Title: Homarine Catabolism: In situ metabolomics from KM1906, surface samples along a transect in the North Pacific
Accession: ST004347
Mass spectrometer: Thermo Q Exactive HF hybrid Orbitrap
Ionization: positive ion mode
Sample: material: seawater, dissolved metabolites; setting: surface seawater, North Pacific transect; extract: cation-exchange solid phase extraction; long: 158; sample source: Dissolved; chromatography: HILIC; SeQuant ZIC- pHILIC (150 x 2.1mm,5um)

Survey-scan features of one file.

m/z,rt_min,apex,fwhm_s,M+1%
246.965,13.81,2.5e5,17,8
287.991,13.87,1.9e5,17,9
119.069,13.98,2.0e5,53,-
95.050,13.98,1.8e5,33,-
391.961,14.01,1.1e5,95,28
396.916,14.03,1.7e5,93,-
62.982,14.06,2.4e5,8,-
95.050,14.12,1.7e5,6,-
98.072,14.15,1.3e5,4,-
164.921,14.18,3.4e5,10,-
95.050,14.20,1.8e5,4,-
262.888,14.23,3.4e5,9,-
382.837,14.23,9.0e4,8,-
100.076,14.32,1.8e5,22,-
252.977,14.36,2.0e5,19,-
478.010,14.36,9.0e4,11,-
363.016,14.37,1.1e5,12,-
133.028,14.40,5.2e5,15,-
248.022,14.42,3.0e5,14,-
593.004,14.42,1.1e5,11,-
367.971,14.42,8.5e4,17,-
137.983,14.44,2.6e5,22,-
597.959,14.44,9.8e4,15,-
482.965,14.45,9.5e4,15,-
139.123,14.47,1.0e5,167,-
95.050,14.50,2.1e5,17,-
112.062,14.52,2.8e5,9,-
257.932,14.52,1.6e5,24,-
142.939,14.53,5.6e5,10,-
70.066,14.53,1.3e5,18,-
183.965,14.53,1.3e5,10,-
125.071,14.53,1.0e5,139,-
382.837,14.53,8.0e4,8,-
262.888,14.55,3.4e5,8,-
100.076,14.55,2.2e5,36,7
220.916,14.55,1.0e5,28,-
164.921,14.57,3.5e5,12,-
119.069,14.57,2.1e5,46,-
86.061,14.64,1.1e5,91,-
95.050,14.66,2.0e5,31,-
98.072,14.77,1.5e5,49,-
272.970,14.80,1.4e5,189,-
278.903,14.88,9.8e4,183,-
62.982,14.93,2.5e5,25,-
62.982,15.04,2.5e5,28,-
234.077,15.07,8.5e4,190,-
92.037,15.11,3.0e5,88,-
98.072,15.13,1.7e5,18,-
100.076,15.15,1.7e5,14,-
86.061,15.18,9.7e4,46,-
100.076,15.27,1.7e5,21,-
95.050,15.30,2.2e5,34,-
119.069,15.32,1.9e5,27,-
98.072,15.46,1.5e5,18,-
100.076,15.65,2.2e5,14,-
119.069,15.65,2.1e5,35,-
72.081,15.66,2.2e5,144,-
98.072,15.66,1.6e5,39,-
112.062,15.66,1.6e5,16,-
111.092,15.79,1.4e5,32,-
100.076,15.87,1.9e5,6,-
100.076,15.93,1.8e5,32,-
123.041,15.96,1.4e5,95,-
396.916,16.01,1.8e5,183,-
474.894,16.07,9.1e4,182,-
97.992,16.15,2.3e5,109,-
111.092,16.24,1.4e5,42,-
86.061,16.24,1.0e5,59,-
98.072,16.38,1.4e5,21,-
95.050,16.43,2.3e5,67,-
92.037,16.49,2.4e5,59,-
62.982,16.56,2.6e5,71,-
391.961,16.56,1.3e5,183,-
123.041,16.62,1.4e5,63,-
100.076,16.67,1.9e5,38,-
60.045,16.68,1.5e5,287,-
86.061,16.75,9.1e4,29,-
400.887,16.81,2.3e5,183,28
97.992,17.12,2.4e5,93,-
98.072,17.27,1.4e5,47,-
322.910,17.28,1.0e5,183,-
202.922,17.36,8.3e4,94,-
162.929,17.41,8.3e4,176,-
144.927,17.50,9.1e4,184,-
168.946,17.55,8.2e4,168,-
62.982,17.57,3.2e5,63,-
128.954,17.58,1.1e6,186,2
137.984,17.58,9.2e4,114,-
111.092,17.66,1.4e5,178,-
306.852,17.69,2.6e5,23,-
541.796,17.77,1.5e5,13,-
502.786,17.77,8.2e4,11,-
262.888,17.78,2.0e6,18,-
274.959,17.78,7.1e5,15,-
514.859,17.78,6.9e5,11,-
519.814,17.78,4.9e5,12,-
124.087,17.78,2.0e5,24,9
546.751,17.78,1.8e5,16,-
335.910,17.78,1.5e5,17,-
259.937,17.78,1.2e5,13,-
303.915,17.78,1.1e5,18,-
497.832,17.78,1.0e5,11,-
536.841,17.78,1.0e5,12,-
257.933,17.80,6.4e6,13,-
524.769,17.80,2.6e5,13,-
360.906,17.80,1.1e5,18,-
279.915,17.82,3.9e5,18,-
776.739,17.82,8.3e4,10,-
307.946,17.83,1.2e5,22,-
340.866,17.86,1.4e5,19,-
284.870,17.88,8.5e5,22,-
325.897,17.88,2.2e5,21,-
347.879,17.88,9.3e4,21,-
362.847,17.90,9.0e4,21,-
328.834,17.90,7.9e4,25,-
62.061,17.97,3.2e5,40,-
75.100,18.13,1.1e5,10,-
124.087,18.24,1.9e5,44,-
337.899,18.30,4.2e5,13,-
342.855,18.30,1.8e5,12,-
364.837,18.30,1.5e5,13,-
92.037,18.32,2.0e5,35,-
354.926,18.32,1.1e5,13,-
359.881,18.32,7.9e4,13,-
113.108,18.38,3.3e5,37,-
62.061,18.62,3.0e5,6,-
112.062,18.76,1.9e5,15,-
98.072,18.77,1.6e5,115,-
86.061,18.79,1.0e5,104,-
100.076,18.80,2.3e5,111,-
62.061,18.86,3.4e5,15,-
124.087,18.86,1.8e5,5,-
92.037,18.90,1.6e5,4,-
62.061,18.93,3.3e5,18,-
86.061,18.97,9.1e4,7,-
100.076,19.02,1.9e5,14,-
124.087,19.04,1.9e5,17,-
100.076,19.18,1.9e5,10,-
61.040,19.36,4.0e5,343,-
124.087,19.44,1.7e5,19,-
62.061,19.60,2.8e5,5,-
62.061,19.71,3.0e5,6,-
111.092,19.82,1.2e5,15,-
118.065,19.85,3.3e6,768,8
123.041,19.85,1.8e5,246,-
75.100,19.85,1.4e5,225,-
217.089,19.85,1.0e5,269,-
125.071,19.85,9.0e4,340,-
85.051,19.85,8.1e4,11,-
96.056,19.85,8.1e4,11,-
158.027,19.87,9.1e5,387,-
112.062,19.87,2.8e5,12,-
72.081,19.87,2.7e5,48,-
100.076,19.87,2.4e5,54,-
212.074,19.87,2.1e5,21,9
70.066,19.87,1.5e5,30,-
210.058,19.87,1.3e5,278,-
86.061,19.87,1.1e5,138,-
102.092,19.87,1.0e5,377,-
236.072,19.87,1.0e5,153,-
95.061,19.87,9.7e4,22,-
97.040,19.87,9.2e4,11,-
62.061,19.88,3.3e5,9,-
100.113,19.88,1.1e5,380,-
113.108,19.91,3.2e5,82,-
124.087,19.91,2.1e5,27,-
62.061,19.94,3.1e5,4,-
98.072,19.94,1.7e5,95,-
113.108,19.96,3.3e5,22,-
62.061,20.02,3.1e5,6,-
60.045,20.07,2.0e5,195,-
111.092,20.07,1.2e5,15,-
111.092,20.19,1.4e5,72,-
124.087,20.24,1.9e5,8,-
100.076,20.27,2.0e5,23,-
113.108,20.33,3.2e5,7,-
137.984,20.33,1.2e5,147,-
124.087,20.35,1.7e5,18,-
62.061,20.38,3.2e5,17,-
113.108,20.50,2.9e5,7,-
113.108,20.57,2.9e5,10,-
62.061,20.61,2.8e5,6,-
136.022,20.66,1.0e5,613,-
113.108,20.78,2.8e5,7,-
72.081,20.81,1.7e5,84,-
62.061,20.89,3.0e5,4,-
229.072,20.91,8.5e4,351,-
61.040,21.05,5.0e5,155,-
98.072,21.05,1.3e5,6,-
75.056,21.14,4.0e5,589,4
62.061,21.16,3.1e5,8,-
62.061,21.30,2.8e5,12,5
60.045,21.31,2.4e5,109,-
123.041,21.44,1.8e5,16,-
111.092,21.47,1.1e5,23,-
93.022,21.48,7.8e4,377,-
114.092,21.51,6.1e5,865,-
100.076,21.53,2.1e5,77,9
86.061,21.58,9.6e4,38,-
113.108,21.70,3.0e5,52,-
123.041,21.70,1.8e5,18,6
124.087,21.70,1.7e5,77,-
228.069,21.73,6.3e5,567,-
95.050,21.83,5.4e5,201,9
141.000,21.83,5.2e5,486,9
170.027,21.84,8.9e4,384,-
245.095,21.89,2.1e5,384,-
113.108,21.92,2.6e5,7,-
62.061,21.94,2.6e5,7,-
